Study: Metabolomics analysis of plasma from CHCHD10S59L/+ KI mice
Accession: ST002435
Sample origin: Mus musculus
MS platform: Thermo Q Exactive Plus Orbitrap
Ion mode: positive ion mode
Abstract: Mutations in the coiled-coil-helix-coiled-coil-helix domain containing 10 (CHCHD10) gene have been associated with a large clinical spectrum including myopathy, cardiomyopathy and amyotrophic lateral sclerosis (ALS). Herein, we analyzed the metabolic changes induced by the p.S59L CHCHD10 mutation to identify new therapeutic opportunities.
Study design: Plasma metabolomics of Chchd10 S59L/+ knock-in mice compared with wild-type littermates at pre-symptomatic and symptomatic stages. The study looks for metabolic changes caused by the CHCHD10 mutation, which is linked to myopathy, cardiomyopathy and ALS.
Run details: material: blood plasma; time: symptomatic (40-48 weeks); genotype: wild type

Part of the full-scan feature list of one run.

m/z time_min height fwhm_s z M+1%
544.731 6.69 8.6e6 10 - -
526.759 6.69 4.6e6 13 1 8
122.925 6.69 1.2e8 13 1 1
290.848 6.69 6.0e7 12 1 3
206.886 6.69 6.0e7 12 1 2
458.771 6.69 1.3e7 12 1 6
374.810 6.70 4.5e6 10 1 5
225.971 6.80 6.1e6 13 1 7
58.066 6.81 5.5e6 3 - -
114.032 6.83 1.7e7 11 1 4
58.066 6.84 6.0e6 4 - -
112.896 6.84 5.4e6 16 - -
76.077 6.85 2.7e8 14 1 3
58.066 6.91 5.6e6 7 - -
151.144 6.93 1.2e8 13 1 7
150.059 6.93 1.7e7 10 1 1
133.032 6.93 5.4e6 9 - -
796.529 6.93 4.3e6 6 1 50
806.573 6.97 5.0e6 3 1 48
782.573 7.02 6.4e6 4 1 46
786.603 7.11 2.1e7 4 1 49
784.588 7.11 8.0e6 4 1 51
824.560 7.12 4.2e6 4 1 50
798.543 7.17 3.9e6 4 1 45
760.586 7.18 1.9e7 4 1 43
758.572 7.20 4.0e7 4 1 48
796.528 7.20 9.7e6 4 1 41
294.156 7.20 7.7e6 19 - -
276.145 7.20 6.0e6 20 - -
780.554 7.20 5.2e6 4 1 48
150.113 7.28 3.6e7 8 - -
172.095 7.28 1.5e7 7 1 7
132.102 7.28 4.8e6 26 - -
138.055 7.30 3.4e7 6 1 8
120.102 7.34 9.6e6 8 1 6
84.912 7.34 4.3e6 13 - -
246.171 7.35 2.1e7 7 1 14
162.050 7.43 1.3e7 13 - -
72.082 7.45 2.2e8 12 1 0
118.087 7.45 2.0e8 12 1 6
73.085 7.46 1.0e7 12 1 2
148.097 7.65 1.1e7 65 1 7
134.118 7.71 4.9e6 11 1 7
130.087 7.72 9.7e6 64 1 8
282.120 7.75 4.7e6 11 1 11
146.082 7.85 4.6e6 64 - -
254.137 7.89 4.4e6 5 1 12
232.155 7.91 3.0e8 5 1 12
60.082 7.92 4.8e6 2 - -
104.108 7.95 1.5e9 3 - -
60.082 7.95 6.7e6 2 - -
58.066 7.97 5.2e6 4 - -
104.108 7.98 1.9e9 9 1 6
148.097 7.98 7.1e6 2 - -
60.082 7.99 9.4e6 4 - -
105.105 7.99 7.1e6 5 1 9
243.184 7.99 4.2e6 9 - -
106.112 7.99 4.4e6 8 - -
105.105 8.01 6.8e6 5 - -
104.080 8.01 6.3e6 3 - -
104.135 8.01 4.3e6 2 - -
104.097 8.02 1.6e7 5 1 6
104.118 8.02 1.4e7 7 - -
105.113 8.02 5.6e6 6 - -
60.082 8.03 7.9e6 7 1 6
148.097 8.03 6.9e6 2 - -
58.066 8.03 5.0e6 2 - -
148.097 8.05 7.1e6 2 - -
130.087 8.06 6.1e6 5 - -
150.113 8.06 5.0e6 5 - -
104.136 8.06 5.6e6 4 - -
58.066 8.08 4.5e6 2 - -
104.080 8.08 5.3e6 2 - -
105.111 8.09 8.2e7 1 1 4
262.132 8.09 5.3e6 2 - -
105.111 8.10 8.2e7 4 1 4
104.080 8.10 4.7e6 2 - -
148.096 8.10 7.1e6 2 - -
130.086 8.10 5.4e6 2 - -
104.136 8.10 5.1e6 5 - -
262.129 8.19 8.3e6 11 - -
280.140 8.19 8.2e6 11 - -
132.102 8.21 4.6e6 12 - -
186.088 8.22 7.4e7 8 1 7
208.070 8.22 6.1e6 8 - -
74.097 8.29 5.2e6 11 - -
187.108 8.34 1.1e7 8 1 9
150.113 8.36 7.2e6 78 - -
148.097 8.36 1.0e7 47 1 7
162.138 8.38 5.1e6 9 1 12
58.066 8.39 4.2e6 2 1 5
58.065 8.40 4.7e6 2 - -
160.133 8.41 1.3e9 10 1 9
161.131 8.41 4.9e6 8 - -
58.066 8.43 4.7e6 3 - -
164.030 8.45 4.1e6 11 - -
120.066 8.47 6.7e7 9 - -
102.056 8.47 2.3e7 9 1 6
74.061 8.47 2.8e7 9 - -
137.071 8.49 4.4e7 10 1 9
